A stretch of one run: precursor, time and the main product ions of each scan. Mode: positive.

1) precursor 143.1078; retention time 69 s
x <- c(100.0334, 116.9606, 120.0608, 123.0403, 125.0485, 125.0951, 125.9871, 126.0586, 126.9450, 143.1094)
intensity <- c(47, 53, 43, 31, 41, 90, 42, 37, 51, 100)

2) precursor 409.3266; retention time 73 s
x <- c(142.1184, 143.1237, 218.1736, 254.9529, 276.2212, 281.0413, 307.0212, 314.3101, 323.2243, 324.1593)
intensity <- c(100, 69, 78, 71, 78, 82, 76, 65, 75, 80)

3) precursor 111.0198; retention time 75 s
x <- c(89.5022, 90.0075, 100.6994)
intensity <- c(85, 100, 78)

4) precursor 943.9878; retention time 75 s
x <- c(200.0584, 382.0836, 602.0432, 715.9018, 732.4769, 797.3892, 812.3055, 832.1239, 844.6049, 902.8578)
intensity <- c(23, 63, 48, 75, 81, 100, 92, 33, 62, 33)

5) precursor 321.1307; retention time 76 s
x <- c(94.9311, 155.9633, 162.9872, 199.0043, 227.0040, 229.0049, 229.1116, 265.2488, 277.1316, 293.2416)
intensity <- c(69, 62, 78, 75, 100, 84, 95, 69, 91, 65)

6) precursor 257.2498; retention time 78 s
x <- c(131.0032, 139.1167, 166.9697, 180.8932, 193.0777, 217.9412, 223.0535, 238.2175, 239.1446, 240.1451)
intensity <- c(41, 37, 30, 41, 39, 41, 66, 33, 100, 31)

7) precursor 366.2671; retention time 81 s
x <- c(95.0726, 117.9031, 130.9928, 132.1044, 160.1323, 161.1403, 198.1069, 253.2430, 264.0670, 310.9461)
intensity <- c(51, 42, 45, 38, 100, 43, 44, 38, 42, 39)

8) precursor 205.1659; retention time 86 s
x <- c(117.0146, 120.1065, 129.1127, 130.1128, 138.1209, 158.1356, 167.1382, 187.0828, 188.0699, 205.1655)
intensity <- c(48, 48, 81, 43, 51, 65, 54, 43, 48, 100)

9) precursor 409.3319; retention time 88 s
x <- c(149.8725, 173.2245, 218.1685, 218.1966, 228.9439, 277.1577, 289.2134, 296.1862, 314.3204, 321.2168)
intensity <- c(100, 77, 87, 75, 69, 87, 63, 94, 75, 65)

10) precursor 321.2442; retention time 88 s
x <- c(104.9694, 124.9750, 140.9321, 149.0915, 188.1347, 209.1010, 228.9654, 246.9797, 275.0513, 277.0848)
intensity <- c(90, 51, 70, 51, 52, 58, 100, 47, 47, 51)

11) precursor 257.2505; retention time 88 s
x <- c(133.0896, 142.9332, 153.1254, 184.9816, 195.0319, 211.0422, 214.9311, 219.2061, 239.1506, 255.1211)
intensity <- c(25, 21, 26, 20, 24, 26, 23, 21, 100, 28)

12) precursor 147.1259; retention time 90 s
x <- c(111.1010, 115.0316, 120.1086, 124.9879, 129.0479, 129.1130, 129.9992, 130.9995, 138.1196, 141.1378)
intensity <- c(45, 39, 94, 29, 29, 92, 31, 31, 100, 29)

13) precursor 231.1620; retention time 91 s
x <- c(116.0691, 145.1017, 158.9648, 163.0887, 172.1104, 184.0787, 190.9591, 199.0186, 207.8826, 229.0101)
intensity <- c(87, 75, 75, 75, 100, 75, 87, 82, 82, 98)

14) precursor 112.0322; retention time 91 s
x <- c(90.5520)
intensity <- c(100)

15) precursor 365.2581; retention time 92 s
x <- c(149.0235, 160.1347, 161.1361, 167.0692, 206.2018, 232.1589, 247.1049, 307.0768, 321.0244, 365.2617)
intensity <- c(12, 51, 15, 13, 14, 12, 11, 11, 10, 100)

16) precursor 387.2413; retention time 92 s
x <- c(84.9470, 127.1447, 158.0854, 160.1323, 194.2407, 209.0234, 271.9510, 367.2763, 384.1914, 385.1823)
intensity <- c(48, 68, 75, 77, 51, 100, 42, 56, 52, 42)

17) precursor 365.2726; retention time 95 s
x <- c(92.0639, 131.0695, 142.1232, 160.1304, 221.0400, 232.1521, 274.0558, 314.0387, 320.0627, 331.1479)
intensity <- c(27, 33, 33, 90, 28, 100, 30, 29, 38, 28)

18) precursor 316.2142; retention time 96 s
x <- c(98.9517, 105.0328, 176.9297, 192.1111, 223.0208, 240.0363, 270.1428, 275.8940, 301.1945, 316.2189)
intensity <- c(79, 87, 82, 76, 61, 90, 60, 67, 67, 100)

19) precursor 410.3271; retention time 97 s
x <- c(116.1099, 142.1255, 160.1311, 174.9445, 190.1053, 218.1802, 221.0605, 284.1525, 321.2206, 410.3295)
intensity <- c(59, 100, 57, 65, 54, 72, 81, 62, 57, 55)

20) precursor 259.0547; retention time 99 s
x <- c(158.9274, 160.0307, 181.0484, 213.1117, 221.0369, 242.9464, 244.1141, 257.1024, 257.2419, 259.0508)
intensity <- c(60, 54, 52, 74, 45, 46, 45, 58, 49, 100)

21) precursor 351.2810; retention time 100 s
x <- c(160.1314, 166.0888, 180.8102, 216.1497, 218.1748, 218.2027, 223.0980, 240.0084, 293.1734, 304.0921)
intensity <- c(84, 74, 82, 69, 69, 100, 81, 87, 73, 74)

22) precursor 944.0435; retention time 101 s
x <- c(292.0943, 326.1475, 329.0435, 569.9283, 603.8223, 761.7358, 812.4536, 821.9030, 822.0970, 844.0619)
intensity <- c(90, 82, 84, 73, 86, 100, 75, 82, 86, 98)

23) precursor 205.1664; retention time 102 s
x <- c(112.0291, 121.0354, 123.0824, 129.1134, 134.0282, 138.1172, 153.8554, 167.1163, 167.1447, 168.0644)
intensity <- c(49, 49, 50, 93, 44, 45, 45, 57, 100, 48)

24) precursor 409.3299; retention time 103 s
x <- c(102.1022, 213.0913, 218.1784, 219.1797, 221.0309, 240.8879, 273.2490, 328.7221, 349.0526, 409.3251)
intensity <- c(24, 24, 23, 23, 23, 26, 27, 24, 28, 100)

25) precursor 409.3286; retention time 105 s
x <- c(165.9758, 200.1690, 221.0190, 240.0792, 272.1939, 276.2220, 286.1048, 316.0623, 338.2910, 409.3259)
intensity <- c(20, 21, 24, 24, 25, 31, 28, 26, 28, 100)

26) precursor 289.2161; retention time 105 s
x <- c(98.0923, 123.0404, 143.0403, 174.8076, 191.1604, 205.0146, 226.9909, 229.0117, 239.8696, 273.2193)
intensity <- c(41, 43, 46, 41, 41, 43, 49, 69, 40, 100)

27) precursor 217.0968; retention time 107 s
x <- c(117.1479, 130.0673, 141.0858, 144.0773, 145.0833, 177.0036, 183.1029, 209.0636, 215.0645, 217.1005)
intensity <- c(31, 48, 35, 66, 45, 69, 43, 31, 31, 100)

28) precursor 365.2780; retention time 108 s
x <- c(102.0981, 135.1177, 160.1291, 179.0748, 186.0089, 223.0949, 232.1531, 284.1758, 289.0409, 322.9598)
intensity <- c(30, 33, 100, 36, 33, 30, 34, 34, 38, 34)

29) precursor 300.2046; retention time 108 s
x <- c(115.8377, 122.0358, 133.0885, 145.0419, 168.0746, 171.0469, 239.1181, 265.1390, 283.1759, 284.1826)
intensity <- c(53, 50, 50, 40, 60, 45, 40, 40, 100, 44)

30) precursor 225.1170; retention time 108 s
x <- c(112.0333, 149.0915, 156.0999, 160.1363, 177.0089, 181.9787, 183.9653, 200.9939, 205.0631, 223.0925)
intensity <- c(58, 50, 36, 39, 42, 39, 41, 47, 47, 100)

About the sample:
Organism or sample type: Homo sapiens
MS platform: maXis
Preparation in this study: Moist swabs (50% ethanol), extracted in ethanol-water (1:1); reverse-phase C18 LC, ESI positive, Bruker maXis Impact MS/MS.
Method: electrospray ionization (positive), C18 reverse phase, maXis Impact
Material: skin swab
Extract: ethanol-water (1:1)
Clinical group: healthy
Title: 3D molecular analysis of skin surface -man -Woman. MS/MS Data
